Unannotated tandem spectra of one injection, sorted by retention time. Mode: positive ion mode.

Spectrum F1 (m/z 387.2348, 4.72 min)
50-100%: 387.2323 | 10-50%: 385.2641, 221.0844, 385.2207, 115.9606, 255.1190 | 0-10%: 364.8947, 270.1168, 325.2325, 95.0879, 318.1965, 94.0568, 232.1213, 237.2088, 335.9798, 371.2162, 317.2172, 369.1549

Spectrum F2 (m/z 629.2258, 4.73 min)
50-100%: 629.2222, 261.0376 | 10-50%: 227.1253, 455.1365, 225.0215, 627.3865, 317.0664, 133.0846, 247.0209, 441.1166, 189.1099, 243.0316, 177.1160, 626.3234, 627.2236, 115.0758, 627.2504, 261.0634

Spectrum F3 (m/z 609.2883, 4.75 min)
50-100%: 609.2870 | 10-50%: 607.3490, 89.0604, 209.0757, 423.2014, 435.2372, 133.0827 | 0-10%: 177.1151, 211.0958, 111.0370, 245.0743, 607.3920, 607.2847, 80.0575, 87.0799, 212.0999, 435.1965, 606.3448

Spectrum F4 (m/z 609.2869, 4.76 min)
50-100%: 609.2881 | 10-50%: 89.0591, 607.3193, 607.3763, 155.1096 | 0-10%: 288.1259, 606.3726, 227.0572, 249.1470, 423.2013, 131.0817, 122.0834, 159.1037, 177.1146, 238.0987, 87.0413, 171.0998, 157.0792

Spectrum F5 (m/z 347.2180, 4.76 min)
50-100%: 347.2161 | 10-50%: 295.1569, 125.0951, 345.2013, 345.1505, 224.0141, 252.1212, 227.1830, 208.9612, 339.1696, 161.0961 | 0-10%: 134.1060, 166.9987, 305.0493, 246.0559, 289.2068, 311.1418, 229.1569

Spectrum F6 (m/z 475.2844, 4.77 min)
50-100%: 475.2879 | 10-50%: 473.2497, 473.2873 | 0-10%: 459.2390, 138.0316, 220.0201, 97.0248, 120.0777, 379.1841, 459.3062, 159.0779, 134.0691, 367.0396, 387.1034, 447.1400, 81.0694, 251.2078, 253.0764

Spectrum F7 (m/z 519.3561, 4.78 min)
50-100%: 517.3135, 359.2493 | 10-50%: 217.1455, 360.2484, 133.0835, 501.3368, 177.1092, 173.1144, 286.1524, 143.1060, 253.0234, 463.1246, 184.0751, 203.1813, 333.1921, 255.1711, 403.2474, 501.2803

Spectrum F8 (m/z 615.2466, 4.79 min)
50-100%: 615.2446 | 10-50%: 261.0398, 613.3345, 613.2548, 247.0254, 225.0166, 243.0317, 227.1322, 287.0595, 303.0560, 317.0771, 247.9346, 299.0507, 612.3233, 262.0420, 455.1385, 89.0621 | 0-10%: 221.1370

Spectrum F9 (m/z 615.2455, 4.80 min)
50-100%: 615.2462 | 10-50%: 247.0255, 261.0406, 243.0298, 225.0228, 227.1259, 317.0668, 89.0604, 213.1089, 613.2441, 613.3455, 299.0563, 613.3069, 455.1317, 177.1119, 251.0342, 318.0707, 428.1361

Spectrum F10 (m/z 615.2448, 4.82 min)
50-100%: 615.2460, 261.0428, 133.0866 | 10-50%: 227.1277, 317.0709, 213.1123, 243.0260, 87.0452, 612.3486, 613.2634, 89.0578, 570.3273, 247.0272, 245.1379, 613.3342, 583.3343, 249.0456, 171.0999

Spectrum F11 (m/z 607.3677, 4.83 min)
50-100%: 607.3679 | 10-50%: 605.3597, 605.3281, 605.4020 | 0-10%: 605.2900, 133.0907, 587.3560, 117.0894, 387.2460, 149.0961, 177.1125, 293.2051, 227.1253, 310.2036, 168.1057, 235.1529, 361.1446, 436.2192

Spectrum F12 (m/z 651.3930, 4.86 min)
50-100%: 651.3853 | 10-50%: 133.0840, 649.3944, 89.0595, 649.3195, 649.3520, 315.1924, 648.3940, 171.1402, 124.0814, 334.2086, 177.1096, 567.9240, 423.2067, 247.0874, 337.1675, 168.1040, 173.1161

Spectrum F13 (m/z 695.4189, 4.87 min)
50-100%: 695.4166 | 10-50%: 89.0603, 692.3932, 693.4279, 184.0683 | 0-10%: 693.3818, 693.3430, 163.0761, 133.0900, 409.2337, 223.0930, 686.9047, 271.0950, 677.3409, 90.0550, 692.7471, 227.1234, 672.6487

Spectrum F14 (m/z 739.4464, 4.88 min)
50-100%: 739.4489 | 0-10%: 164.1104, 173.1165, 184.0756, 235.1505, 737.4827, 737.4435, 622.0385, 228.1605, 291.2016, 205.0482, 372.7304, 173.0851, 181.0732, 199.1030, 262.1785, 275.1874, 570.1215

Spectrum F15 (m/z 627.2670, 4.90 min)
50-100%: 624.0349, 627.2726 | 10-50%: 227.1257, 439.1651, 625.3413, 453.1707, 457.1740, 625.0439, 542.0068, 89.0588, 125.0969, 263.0789, 213.1134, 227.0550, 245.0666, 624.3110, 625.2916, 622.0294

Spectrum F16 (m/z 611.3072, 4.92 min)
50-100%: 611.3057 | 10-50%: 423.1954 | 0-10%: 89.0593, 227.1267, 608.3439, 125.0949, 437.2155, 609.3218, 609.3779, 217.1219, 609.7025, 229.0714, 235.1614, 221.1331, 113.0617, 261.0510, 277.2116, 219.1709

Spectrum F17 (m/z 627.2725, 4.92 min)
50-100%: 624.0313 | 10-50%: 624.3072, 627.2657, 625.3069, 623.0345, 625.3317, 622.0302, 625.0300, 89.0582, 227.1228, 439.1654 | 0-10%: 542.0032, 327.1153, 133.0812, 263.0861, 115.0761, 245.0696, 246.9188

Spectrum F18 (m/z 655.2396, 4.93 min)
50-100%: 655.2371 | 10-50%: 653.3562, 261.0381, 89.0589, 227.1271, 639.3422, 177.1102, 467.1337, 245.1417, 652.7254, 397.2470, 652.3972, 189.1131, 228.1438, 133.0827, 115.0728, 369.1865, 652.3519

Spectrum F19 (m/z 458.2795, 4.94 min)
50-100%: 171.1344, 227.1412, 131.0821, 271.1502, 97.1058, 87.0624, 218.1056, 317.1738, 425.3063, 110.1000, 171.0074, 81.0645, 242.1636 | 10-50%: 125.0968, 237.1605, 133.0827, 145.0976, 235.2057

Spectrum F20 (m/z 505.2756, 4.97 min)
50-100%: 317.1740, 503.3398 | 10-50%: 503.2658, 286.1914, 502.3226, 326.2668, 195.1387, 81.0693, 345.1803, 123.1184, 407.2314, 232.1252, 153.0840, 139.0358, 166.1118, 239.0517, 284.0645, 177.1672

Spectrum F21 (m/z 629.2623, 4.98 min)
50-100%: 629.2608 | 10-50%: 261.0421, 387.2397, 227.1248, 469.1507, 243.0338, 299.0562, 317.0617, 441.1553 | 0-10%: 225.0194, 627.2864, 262.0433, 627.3272, 319.0666, 171.0988, 89.0610, 125.0978, 413.1283

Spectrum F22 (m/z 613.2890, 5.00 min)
50-100%: 613.2888 | 10-50%: 611.3029, 611.3411, 425.1841, 227.1282, 227.0576, 133.0858, 97.0637, 89.0569, 429.2489, 245.0707, 213.1135, 453.1736 | 0-10%: 261.0301, 581.3340, 177.1183, 123.0775, 173.1122

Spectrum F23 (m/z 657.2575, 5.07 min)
50-100%: 657.2567, 261.0410, 227.1279 | 10-50%: 469.1520, 243.0299, 413.1267, 225.0183, 470.1523, 655.2604 | 0-10%: 317.0652, 279.0533, 262.0444, 487.1666, 299.0564, 89.0608, 259.0408, 467.1570, 300.0627

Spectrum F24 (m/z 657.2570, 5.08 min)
50-100%: 657.2565, 261.0408, 469.1522 | 10-50%: 227.1264, 243.0298, 225.0201, 413.1224, 470.1571, 655.2570, 262.0428, 317.0687, 471.1514 | 0-10%: 171.1021, 89.0601, 655.3431, 133.0881, 287.0636, 468.1624

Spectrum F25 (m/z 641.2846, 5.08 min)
50-100%: 641.2856 | 10-50%: 227.1275, 453.1833, 89.0597, 133.0844, 227.0590, 639.3702, 245.0686, 639.3322, 263.0789, 454.1748 | 0-10%: 638.4039, 638.3372, 471.1887, 243.1562, 621.3271, 639.2766, 228.1262

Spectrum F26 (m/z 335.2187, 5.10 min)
50-100%: 335.2215 | 0-10%: 333.2083, 187.1449, 239.0334, 287.1989, 102.9672, 267.1413, 95.0860, 161.0972, 333.1805, 193.0859, 171.1240, 206.0948, 267.0690, 295.1331, 123.1167, 127.0742, 129.0871

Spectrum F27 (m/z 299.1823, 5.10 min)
50-100%: 299.1832 | 10-50%: 281.2111 | 0-10%: 263.1979, 264.2074, 213.1083, 158.9980, 289.8877, 272.1327, 126.9844, 143.1054, 250.1762, 131.0822, 197.0734, 279.2736, 83.0837, 95.0874, 131.9310, 151.0387

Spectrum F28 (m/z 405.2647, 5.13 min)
50-100%: 405.2674 | 10-50%: 403.2811, 184.0704, 403.2077 | 0-10%: 349.1371, 238.1380, 369.1692, 153.0949, 389.1888, 166.0612, 318.6790, 403.1686, 117.0915, 190.8891, 257.1071, 83.0837, 116.9653, 132.9996

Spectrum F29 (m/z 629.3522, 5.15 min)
50-100%: 369.2267, 611.3441, 469.2439, 133.0864, 441.2515, 627.3148, 626.3215, 627.3535, 387.2382 | 10-50%: 89.0583, 627.2651, 245.1413, 613.3555, 177.1101, 442.2477, 235.1548, 470.2542, 189.1078

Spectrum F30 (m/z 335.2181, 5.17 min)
50-100%: 335.2206 | 10-50%: 125.0949, 241.0759, 133.9881, 333.1822, 145.0503, 309.1804, 203.1419, 219.0919 | 0-10%: 157.1018, 179.1433, 183.0619, 254.1097, 225.9895, 241.1084, 97.0993, 98.1031, 99.0393

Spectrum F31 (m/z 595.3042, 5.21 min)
50-100%: 595.3120 | 10-50%: 133.0880, 593.3080, 177.1109 | 0-10%: 593.3716, 407.2175, 592.8270, 153.0951, 211.0803, 592.2737, 149.0956, 546.3624, 495.2523, 293.0798, 124.1190, 175.1159, 184.0692, 235.1664

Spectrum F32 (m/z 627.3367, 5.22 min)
50-100%: 624.0310 | 10-50%: 625.3204, 625.0289, 609.3250, 542.0119, 227.1268, 439.2325, 453.2487 | 0-10%: 115.0742, 133.0829, 383.2040, 623.0354, 177.1095, 625.3708, 195.0966, 620.6968, 228.1274, 221.1440

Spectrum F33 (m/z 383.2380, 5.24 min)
50-100%: 383.2397 | 10-50%: 381.1296, 131.0830, 368.3166 | 0-10%: 171.0220, 245.0641, 158.0101, 351.0224, 114.0530, 347.0715, 364.1625, 364.2770, 350.3044, 214.9005, 334.9109, 365.3058, 121.0981, 245.1394

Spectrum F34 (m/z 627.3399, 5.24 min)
50-100%: 624.0334 | 10-50%: 227.1271, 625.0425, 439.2274, 625.3223, 133.0825, 609.3292, 401.2145, 441.2478, 453.2476 | 0-10%: 383.2047, 477.9924, 542.0112, 625.3937, 147.1114, 625.2637, 163.1143, 623.0380

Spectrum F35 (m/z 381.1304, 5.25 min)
50-100%: 381.1269 | 10-50%: 83.0854, 125.0945, 379.1647, 115.9561, 121.0692, 364.3008, 268.1591, 167.0799, 147.0930, 333.1652, 95.0864, 209.1134, 211.1234, 217.1573, 123.0422, 335.0926, 374.6862

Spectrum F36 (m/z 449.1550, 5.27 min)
50-100%: 426.1379, 444.1521 | 10-50%: 421.1345, 447.2280, 447.2721, 428.1357, 446.1526, 427.1348, 416.3698, 385.1195, 445.1746, 424.1551, 215.1422, 446.2674, 303.0521, 395.2991, 408.1214, 99.0791

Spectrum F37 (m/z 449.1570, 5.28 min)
50-100%: 426.1379, 444.1517 | 10-50%: 427.1408, 446.1497, 421.1307, 445.1469, 447.2738, 426.8172, 447.2991, 385.1166 | 0-10%: 245.1413, 403.1375, 428.1435, 424.1355, 254.0730, 279.1921, 403.1022, 113.9653

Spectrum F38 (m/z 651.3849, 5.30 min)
50-100%: 651.3846 | 10-50%: 649.3585, 649.3241, 649.4507, 463.2801, 133.0842 | 0-10%: 239.1288, 648.4004, 143.0963, 397.6754, 465.2830, 577.3208, 247.1191, 339.2553, 445.2672, 479.2656, 482.1626, 117.0945

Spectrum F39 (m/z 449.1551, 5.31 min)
50-100%: 444.1508, 426.1405 | 10-50%: 445.1518, 446.1544, 421.1307, 427.1432, 428.1777, 131.0836, 403.1289, 428.1439 | 0-10%: 385.1068, 325.0549, 447.2334, 367.0987, 171.1008, 431.2874, 145.0954, 426.0785

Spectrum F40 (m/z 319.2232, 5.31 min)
50-100%: 317.2102, 319.2218 | 10-50%: 271.2079, 217.0706, 147.1149, 97.1019, 163.1115, 159.1147, 273.2214, 186.1012, 281.2551 | 0-10%: 145.1024, 300.2138, 181.0708, 228.0408, 282.2884, 98.1044, 173.0719

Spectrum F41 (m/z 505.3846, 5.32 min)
50-100%: 505.3885, 350.3156 | 10-50%: 225.0976, 351.3191, 503.2997, 503.3356 | 0-10%: 350.2716, 133.0951, 502.3390, 147.0777, 127.1086, 134.1087, 417.3490, 322.2388, 269.2299, 280.2680, 371.0374, 489.3441

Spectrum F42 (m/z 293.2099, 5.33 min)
50-100%: 293.2077 | 10-50%: 166.1247, 115.9596 | 0-10%: 172.9501, 252.9776, 135.1164, 250.1711, 146.9816, 179.1057, 214.1679, 95.0825, 185.1334, 207.8401, 123.0824, 263.1116, 165.0198, 190.8316, 109.0666

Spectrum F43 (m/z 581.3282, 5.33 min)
50-100%: 581.3273 | 10-50%: 579.3476, 133.0856 | 0-10%: 409.2194, 393.2253, 177.1087, 578.3359, 159.1182, 435.1409, 123.0402, 129.0928, 353.2280, 547.3139, 165.1302, 184.0820, 213.1493, 384.8860, 503.8521

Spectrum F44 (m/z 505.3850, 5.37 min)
50-100%: 505.3874, 350.3160 | 10-50%: 351.3189, 225.0958 | 0-10%: 503.3531, 131.0852, 226.0968, 307.3131, 89.0612, 233.0770, 421.1350, 427.2061, 461.2745, 184.0759, 435.3173, 462.7102, 352.3310, 314.1364

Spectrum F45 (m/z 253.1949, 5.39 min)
50-100%: 253.1964 | 10-50%: 244.1940, 245.1892, 226.1229, 235.2085, 234.0955 | 0-10%: 137.1280, 154.1413, 199.9971, 154.0937, 191.0155, 168.0104, 177.1328, 230.0642, 242.0055, 115.9538, 124.0202, 167.9186

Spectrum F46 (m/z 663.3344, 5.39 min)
50-100%: 663.3376 | 10-50%: 133.0872, 661.3946 | 0-10%: 227.1245, 249.1116, 475.2269, 660.3856, 605.3004, 191.1299, 293.1150, 89.0615, 357.1412, 221.1427, 660.4238, 438.2689, 606.3103, 585.1006, 87.0396

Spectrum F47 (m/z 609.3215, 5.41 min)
50-100%: 609.3271 | 10-50%: 607.3989 | 0-10%: 421.2187, 437.2184, 607.2978, 131.0874, 606.4328, 139.0739, 109.0740, 436.2188, 493.2536, 606.3173, 145.0874, 224.1116, 605.4324, 85.0660, 103.0388, 589.3818

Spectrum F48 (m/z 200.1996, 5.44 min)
50-100%: 200.2007 | 10-50%: 174.0559, 159.9400, 88.0678, 159.9683, 175.9600 | 0-10%: 160.9505, 182.9529, 173.1136, 143.0524, 166.9767, 158.0020, 111.9854, 176.9888, 197.9434, 146.9737, 153.9591, 103.9639

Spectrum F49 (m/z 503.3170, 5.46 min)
50-100%: 503.3178, 350.3163 | 10-50%: 225.0975, 351.3156 | 0-10%: 501.3410, 226.0996, 441.3312, 87.0647, 313.1653, 440.1611, 121.0684, 348.1540, 161.1353, 185.1310, 453.3466, 205.1237, 316.1654, 89.0606

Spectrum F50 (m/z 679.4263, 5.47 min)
50-100%: 679.4194 | 0-10%: 677.3938, 676.3547, 133.0816, 184.0737, 677.3525, 191.1261, 224.1298, 659.3798, 267.0803, 467.2688, 198.1423, 676.4769, 127.0694, 677.4689, 231.1476, 534.5427, 177.0887

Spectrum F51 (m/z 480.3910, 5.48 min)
50-100%: 480.3903, 350.3179 | 10-50%: 200.1022, 478.4089, 281.2909, 351.3204 | 0-10%: 282.3004, 199.1704, 240.2642, 133.0864, 410.1552, 387.1592, 119.0877, 175.1106, 361.2769, 387.9194, 425.3108, 221.1478

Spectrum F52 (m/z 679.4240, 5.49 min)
50-100%: 679.4244 | 10-50%: 221.1347, 184.0738 | 0-10%: 135.1165, 676.4208, 81.0313, 245.0524, 677.3484, 149.0934, 677.4446, 145.1019, 113.0593, 227.1293, 370.1782, 159.0881, 414.2535, 219.1192, 599.3494

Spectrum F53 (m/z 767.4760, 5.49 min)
50-100%: 767.4754 | 10-50%: 765.4412 | 0-10%: 765.3777, 133.0882, 764.4374, 177.1125, 219.1276, 764.4728, 763.4601, 541.2767, 159.1163, 300.0625, 213.1164, 466.1707, 271.0720, 733.8836, 144.1001, 542.3110

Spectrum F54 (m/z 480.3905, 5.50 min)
50-100%: 480.3892, 350.3145 | 10-50%: 351.3196, 200.1036, 281.2966 | 0-10%: 478.4128, 196.0844, 199.1663, 478.2852, 131.0795, 282.2755, 477.3279, 465.3877, 305.1313, 195.1511, 477.2756, 133.0831, 441.3737

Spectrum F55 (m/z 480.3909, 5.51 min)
50-100%: 480.3914 | 10-50%: 350.3146, 351.3192, 200.1015 | 0-10%: 478.4292, 281.2957, 113.0728, 282.2941, 352.3216, 155.0991, 181.1207, 471.2177, 200.1705, 453.2570, 229.1464, 145.0992, 307.1921, 478.2743

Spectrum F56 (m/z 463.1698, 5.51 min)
50-100%: 440.1559, 458.1657 | 10-50%: 435.1496, 381.1159, 441.1626, 460.1628, 461.2811, 399.1235, 436.1577, 397.1167, 460.2814, 442.1537, 420.1824, 417.1374, 319.1783, 274.1136, 363.2384, 95.0841

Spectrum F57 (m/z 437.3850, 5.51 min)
50-100%: 437.3841 | 10-50%: 157.0957, 435.3676, 435.3235 | 0-10%: 199.1680, 155.0804, 139.0819, 435.2328, 154.1002, 307.3170, 414.7953, 314.1840, 414.6547, 158.0999, 311.1063, 389.1545, 416.9604, 127.0738

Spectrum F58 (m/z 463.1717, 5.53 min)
50-100%: 440.1556, 458.1663 | 10-50%: 435.1453, 441.1552, 460.1670, 397.1089, 436.1507, 422.1403, 459.1629, 461.2831, 417.1354, 399.1257, 418.1456, 438.1592, 463.1697, 443.3536, 461.3372 | 0-10%: 243.0950

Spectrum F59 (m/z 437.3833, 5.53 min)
50-100%: 437.3833 | 10-50%: 157.0976, 435.3740 | 0-10%: 435.3234, 435.2733, 139.0860, 435.1471, 358.7027, 422.3519, 434.8112, 102.0682, 184.0779, 193.0161, 240.2647, 435.2202, 155.0843, 306.9900, 355.2396

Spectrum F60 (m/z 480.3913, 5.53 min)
50-100%: 480.3914, 350.3152 | 10-50%: 351.3214, 200.0998, 478.4112 | 0-10%: 281.2942, 282.2999, 435.0473, 89.0611, 477.2747, 369.1373, 136.1214, 231.0985, 295.1263, 228.0876, 282.2710, 459.6683, 201.0876

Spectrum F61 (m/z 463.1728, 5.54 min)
50-100%: 440.1551, 458.1649 | 10-50%: 435.1494, 460.1625, 441.1615, 442.1549, 459.1712, 417.1350, 399.1255 | 0-10%: 461.2855, 397.1113, 438.1509, 381.1200, 437.1507, 221.0273, 456.1776, 461.3682, 436.1533

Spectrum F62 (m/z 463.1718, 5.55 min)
50-100%: 440.1562, 458.1664 | 10-50%: 435.1512, 459.1675, 441.1623, 397.1143, 460.1755, 436.1506 | 0-10%: 417.1417, 399.1258, 422.1418, 395.0957, 442.1667, 381.1203, 461.3226, 439.1850, 460.3166, 379.1045

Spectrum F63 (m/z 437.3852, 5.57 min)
50-100%: 437.3834 | 10-50%: 157.0967, 435.3686 | 0-10%: 435.3202, 158.0981, 200.1418, 421.2934, 325.3160, 282.2838, 417.2678, 435.2578, 281.3042, 139.0786, 159.1039, 186.0117, 390.1618, 419.1908, 435.4250

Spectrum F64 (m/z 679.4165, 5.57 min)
50-100%: 679.4184 | 0-10%: 491.3078, 677.4041, 184.0726, 677.3486, 477.2865, 637.3762, 175.1158, 127.1128, 311.1482, 375.1930, 378.2242, 161.0920, 159.1081, 468.2555, 399.1623, 676.3304, 519.2137

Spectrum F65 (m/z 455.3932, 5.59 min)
50-100%: 455.3944, 157.0946, 282.2789 | 10-50%: 174.1238 | 0-10%: 430.1603, 421.6638, 453.3784, 437.3078, 401.1669, 373.2118, 438.3575, 420.6664, 113.0805, 283.2716, 175.1630, 390.3183, 183.0977, 227.1280

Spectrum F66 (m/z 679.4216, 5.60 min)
50-100%: 679.4182 | 10-50%: 677.3668 | 0-10%: 491.3153, 184.0747, 477.2918, 133.0851, 372.2123, 492.3179, 676.3919, 676.3266, 177.1113, 197.0919, 661.4236, 171.1023, 375.1135, 483.2718, 669.2568, 291.1602

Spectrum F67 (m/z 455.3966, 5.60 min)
50-100%: 455.3967 | 10-50%: 282.2779, 157.0952, 283.2797, 326.3153, 158.1000 | 0-10%: 420.6590, 437.4026, 453.3389, 227.1340, 421.1637, 437.3458, 256.1045, 453.2975, 167.1181, 277.0153, 410.1594, 438.3490

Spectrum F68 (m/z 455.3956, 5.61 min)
50-100%: 455.3956, 282.2787 | 10-50%: 157.0946, 174.1232, 283.2813 | 0-10%: 453.2444, 453.3312, 381.2217, 406.6904, 421.2999, 260.1327, 420.6634, 200.1423, 438.3740, 452.3617, 293.2443, 213.1617, 261.2170

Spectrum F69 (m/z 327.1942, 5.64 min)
50-100%: 327.1984 | 10-50%: 91.0542, 171.0097, 307.2650, 143.1042, 299.1645, 121.0653, 153.0713, 272.1751, 264.8736, 275.1578, 289.1395 | 0-10%: 207.1773, 280.1102, 123.0454, 221.1397, 222.1573, 258.1258

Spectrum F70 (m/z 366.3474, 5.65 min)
50-100%: 366.3494 | 10-50%: 327.1967, 345.2065, 281.2917, 185.0248, 258.9925, 137.1226, 145.0992, 327.1591 | 0-10%: 91.0552, 222.9769, 87.0509, 196.9303, 240.0761, 293.1566, 262.1914, 127.1116, 242.9267

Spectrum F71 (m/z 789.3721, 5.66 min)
50-100%: 743.3285, 184.0725, 440.1594 | 10-50%: 744.3289, 458.1623, 627.3518, 397.1160, 575.1484, 417.1388, 459.1622, 399.1365, 460.1627, 557.1336, 745.3212, 645.3607, 766.3478, 726.3184, 786.4615

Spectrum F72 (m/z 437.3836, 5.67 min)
50-100%: 437.3846 | 10-50%: 157.0962 | 0-10%: 325.3224, 139.0853, 154.0729, 435.3061, 281.2939, 113.0729, 200.1393, 326.3246, 282.2749, 435.2164, 434.8114, 397.1084, 391.9830, 307.3073, 354.1208, 260.1279

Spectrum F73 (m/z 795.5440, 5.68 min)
50-100%: 795.5375 | 10-50%: 793.4409, 261.0463, 731.9410, 184.0738, 469.1429, 729.9689, 177.1077, 470.1636, 133.0861, 174.0975, 274.0788 | 0-10%: 769.8934, 309.1578, 365.1252, 481.8167, 757.4894, 387.1499

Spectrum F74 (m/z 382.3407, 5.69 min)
50-100%: 282.2786 | 10-50%: 367.3293, 382.3421, 183.1075 | 0-10%: 283.2775, 171.1060, 377.9979, 347.1695, 143.1029, 225.1134, 320.2873, 131.0839, 245.0353, 333.1902, 341.2080, 364.6842, 83.0805, 183.0109
